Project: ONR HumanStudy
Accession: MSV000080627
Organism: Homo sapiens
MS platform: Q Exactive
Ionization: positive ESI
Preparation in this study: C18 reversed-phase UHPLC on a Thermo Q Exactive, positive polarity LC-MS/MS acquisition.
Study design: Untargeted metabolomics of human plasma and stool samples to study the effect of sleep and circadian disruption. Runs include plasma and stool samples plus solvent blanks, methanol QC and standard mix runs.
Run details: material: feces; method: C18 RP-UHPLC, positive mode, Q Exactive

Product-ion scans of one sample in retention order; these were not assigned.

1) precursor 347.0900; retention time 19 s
strong (>30%): 136.0618 347.0942
medium (5-30%): 85.0283 97.0284 171.0499 185.0921 231.0835
weak (<5%): 69.0336 73.0285 116.0704 119.0188 127.0385 130.0860 137.0657 145.0346 155.0680 172.9523 173.0291 175.1190 181.0346 183.1133 184.0606 191.0387 197.0297 197.0659 199.0452 200.0440 203.0532 215.0400 225.0245 232.0867 243.0344 281.0691 329.0847 331.0135

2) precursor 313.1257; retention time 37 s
strong (>30%): 313.1296
medium (5-30%): 55.9351 57.0704 87.0446 93.0705 97.0291 109.0661 139.0408 149.0611 151.0406 158.8033 161.0139 167.0713 181.0508 223.0630 248.9021 266.9134 268.0981 295.1201
weak (<5%): 52.0099 56.9658 70.0659 72.9383

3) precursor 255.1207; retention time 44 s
strong (>30%): 213.9226 255.1196
medium (5-30%): 55.9348 89.0597 183.9124 201.9229 203.9383 214.9230 231.9329 232.9346 236.9387 239.1529
weak (<5%): 57.0705 69.0705 81.0705 83.0861 84.9602 95.0497 97.1021 109.0662 121.0657 123.0452 133.0870 153.0924 167.0722 169.9348 185.9291 195.1401 215.9180 219.9365 237.0772 237.1136

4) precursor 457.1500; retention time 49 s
strong (>30%): 297.0381 315.0496
medium (5-30%): 143.1085 154.9425 199.0667 203.0724 217.0772 279.0328 298.0448
weak (<5%): 125.0970 221.0836 437.5372

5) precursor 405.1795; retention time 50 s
strong (>30%): 199.0641 217.0746 245.0692
medium (5-30%): 218.0776 227.0589 235.0847 246.0724 263.0794 303.0848 341.1634 359.1740
weak (<5%): 143.1087 151.0391 200.0708 323.1523 360.1831

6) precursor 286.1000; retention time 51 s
strong (>30%): 199.0644 217.0745 245.0692
medium (5-30%): 113.9648 125.0977 143.1077 158.9755 182.1556 218.0812 227.0588 235.0870 245.0456 246.0771 253.0887 263.0836 263.9078
weak (<5%): 56.9656 69.0341 81.0705 84.9603 85.0287 85.0654 86.0970 95.0857 99.0450 107.0865 109.0657 111.1176 131.9753 144.9600 150.9702 176.9874 181.9917 200.0698 202.9655 228.0648

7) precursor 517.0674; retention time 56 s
strong (>30%): 343.9979 345.0019
medium (5-30%): 85.0290 97.0290 210.9715 252.9826 264.9811 265.9919 277.9897 314.9988 325.0018 334.0169 362.0126 363.0181 388.3578 494.0573
weak (<5%): 59.0606 64.0413 75.9593 93.1077 115.8427 217.1811 223.9801

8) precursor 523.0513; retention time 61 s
strong (>30%): 303.0853
medium (5-30%): 123.0443 139.0407 151.0390 210.9715 212.9878 252.9832 264.9839 325.0064 345.0043 363.0199
weak (<5%): 72.0414 121.0574 139.0312 144.9814 181.0528 194.9757 204.9818 266.9975 301.9922 317.0147 346.0108 437.5070

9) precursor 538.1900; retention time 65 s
strong (>30%): 303.0856
medium (5-30%): 123.0452 139.0398 151.0409 304.0936
weak (<5%): 147.0453 152.0436 165.0564 202.0621 285.0777 355.6971

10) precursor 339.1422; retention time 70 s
strong (>30%): 339.1406
medium (5-30%): 95.9191 101.8619 111.8493 123.0452 132.8211 139.0404 265.8555 315.8906
weak (<5%): 82.9615

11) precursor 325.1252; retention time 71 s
strong (>30%): 97.0292 114.0930 128.0710 139.0406 155.9679 247.1217

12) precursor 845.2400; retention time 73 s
strong (>30%): 123.0442 139.0391 291.0854
medium (5-30%): 140.0443 147.0459 165.0547 292.0945
weak (<5%): 291.0561 427.7759 544.3190

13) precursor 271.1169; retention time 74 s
strong (>30%): 139.0391 271.1183
medium (5-30%): 73.0286 98.9763 110.9754 116.9859 123.0440 128.9861 140.0443 146.9966 147.0445 151.0391 170.9967 174.0256 183.0309 189.0072 192.0365 209.0154 227.0227 240.0467 263.0222
weak (<5%): 56.9657 57.0344 84.9605 95.0500 111.0454 125.0612 127.0401 134.9981 165.0225 165.0568 181.0497 189.0577 228.1167 231.0444 245.0376

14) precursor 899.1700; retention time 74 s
strong (>30%): 325.0052 343.9978 345.0093
medium (5-30%): 118.9682 123.0453 139.0401 228.9834 252.9809 264.9822 266.9976 313.3171 346.0102 347.7086 362.0119 476.0475 645.3273 658.0366

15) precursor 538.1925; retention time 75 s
strong (>30%): 303.0855
medium (5-30%): 123.0455 139.0396 151.0391 304.0887
weak (<5%): 181.0518 193.0527

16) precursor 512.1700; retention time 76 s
strong (>30%): 139.0395 167.0702 177.0547 209.0809 227.0912 268.0857
medium (5-30%): 90.9774 106.0294 123.0450 124.0407 127.0399 149.0612 155.0714 168.0749 183.0044 197.0202 209.0224 225.1121 250.0732 447.3526
weak (<5%): 69.0343 75.9690 210.0885

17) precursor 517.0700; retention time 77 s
strong (>30%): 343.9974 345.0027
medium (5-30%): 123.0441 210.9685 237.9557 252.9787 264.9785 265.9864 266.9936 277.9867 314.9936 316.0005 325.0004 334.0121 362.0081 363.0147 476.0403
weak (<5%): 139.0393 194.9742 204.9791 212.9878 222.9684 223.9766 228.9829 241.9902 248.9885 294.9933 301.9850 306.9935 317.0151 327.0000 338.0137 346.0081 398.0149 477.0537 495.0630

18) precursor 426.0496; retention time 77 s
strong (>30%): 123.0441 139.0391 140.0425 343.9978
medium (5-30%): 124.0475 125.0509 141.0438 147.0440 148.0478 165.0548 166.0582 167.0621 223.9797 225.1093 237.9597 241.9915 246.9919 291.0857 292.0881 293.0915 294.0938 345.0081
weak (<5%): 142.0486 149.0513 151.0409 207.0679 208.0706 209.0732 265.0072 265.1477 403.0394

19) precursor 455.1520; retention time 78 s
strong (>30%): 139.0407 455.1522
medium (5-30%): 60.9513 99.1184 123.0450 140.0433 162.8640 181.0516 244.8172 296.3569 393.9419 419.7034 424.2064 425.1498

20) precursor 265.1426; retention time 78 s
strong (>30%): 69.0338 93.0699 95.0490 105.0699 109.0647 111.0440 119.0855 121.0648 135.0806 145.1013 147.0804 157.1012 159.0803 159.1166 161.0961 165.0910 175.0753 175.1119 187.1116 201.1274 203.1067 211.1120 217.1223 229.1227 247.1324
medium (5-30%): 95.0854 113.0599 123.0806 131.0857 139.0392 149.0962 173.0962 173.1349 189.1276 193.0885 199.1119

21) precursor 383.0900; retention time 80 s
strong (>30%): 383.0919
medium (5-30%): 139.0404 221.0799 237.9595 246.9941 343.9977
weak (<5%): 65.0845 74.0898 78.0607 85.0290 183.1002 185.2380 223.0972 228.0929 233.0461 314.9991

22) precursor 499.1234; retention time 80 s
strong (>30%): 137.0597 275.0717 293.0829 337.0724 379.0837
medium (5-30%): 108.9011 139.0405 181.0516 217.0699 255.0346 272.0528 294.0887 299.1186 299.1482 322.0739 338.0815 380.0915 391.0895
weak (<5%): 108.0865 166.0827 208.0417

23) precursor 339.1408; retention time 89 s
strong (>30%): 339.1399
medium (5-30%): 315.8898
weak (<5%): 71.0188 95.0500 97.0656 126.0383 136.1137 139.0401 142.1163 162.0035 239.0946 321.1326

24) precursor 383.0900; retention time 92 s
strong (>30%): 383.0921
medium (5-30%): 137.0615 187.0766 187.1344 197.0990 225.0943 233.0444 242.0948 257.1201 269.0828 301.1107 319.1211 325.8672 329.1071
weak (<5%): 121.0663 124.0611 154.0108 167.0728 179.0872 188.9861 251.0735

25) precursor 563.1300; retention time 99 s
strong (>30%): 143.0035 158.9965 161.0143 167.0724 177.0072 185.0122 219.0175 237.0280 249.1114 349.1275 517.1245
medium (5-30%): 98.9763 116.9868 128.9869 170.9980 173.0136 187.0778 189.0087 201.0105 203.0242 205.0499 217.0879 231.1046 259.0505 295.0519 298.0382 301.0619 313.0633 331.1217 337.0632 351.0663 367.1440 403.0986 427.0984 518.1360 535.1419

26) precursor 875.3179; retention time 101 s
strong (>30%): 501.1581
medium (5-30%): 397.1466 502.1619
weak (<5%): 185.0834 235.0974 398.1497 501.0560 503.1711

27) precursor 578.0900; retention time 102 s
strong (>30%): 185.0812 234.9898 241.9866 257.0103 298.0123 311.0196 400.0448 401.0520 419.0630 442.0560
medium (5-30%): 100.1122 127.0405 153.0546 169.0494 184.0733 198.9719 200.9849 209.0815 216.9826 240.9799 256.0022 258.9899 275.0197 282.9893 283.9968 294.9884 295.9964 299.0237 310.0126 312.0273 340.0243 341.0312 385.0213 386.0361 418.0649 533.0955

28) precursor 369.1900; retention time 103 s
strong (>30%): 145.0861 369.1886
medium (5-30%): 71.0499 127.0755 131.0705 137.0601 167.0724 179.0730 191.0916 209.0841 221.0837 261.0797
weak (<5%): 85.0287 113.0606 123.0450 185.0824 191.0774 196.0994 207.0669 251.0929 285.0123 351.1452 353.1613

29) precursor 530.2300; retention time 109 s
strong (>30%): 239.1062 283.0958 315.1215 316.1256 333.1323 351.1434
medium (5-30%): 167.0721 181.0495 193.0886 205.0877 209.0982 211.1146 227.1094 237.0939 240.1127 255.1011 284.1001 303.1274 315.0885 334.1421 352.1472
weak (<5%): 50.9321 137.0605 147.0453 161.0610 181.1013 204.0797 218.0941 225.0928 243.0379 256.1081 269.1208 285.1132 304.1276 403.2550

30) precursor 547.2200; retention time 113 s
strong (>30%): 269.1353
medium (5-30%): 267.1238 267.1602 268.1284 269.1052 270.1390 301.0723
weak (<5%): 181.0507 181.0879 267.0953 268.1623 271.1182 302.0781
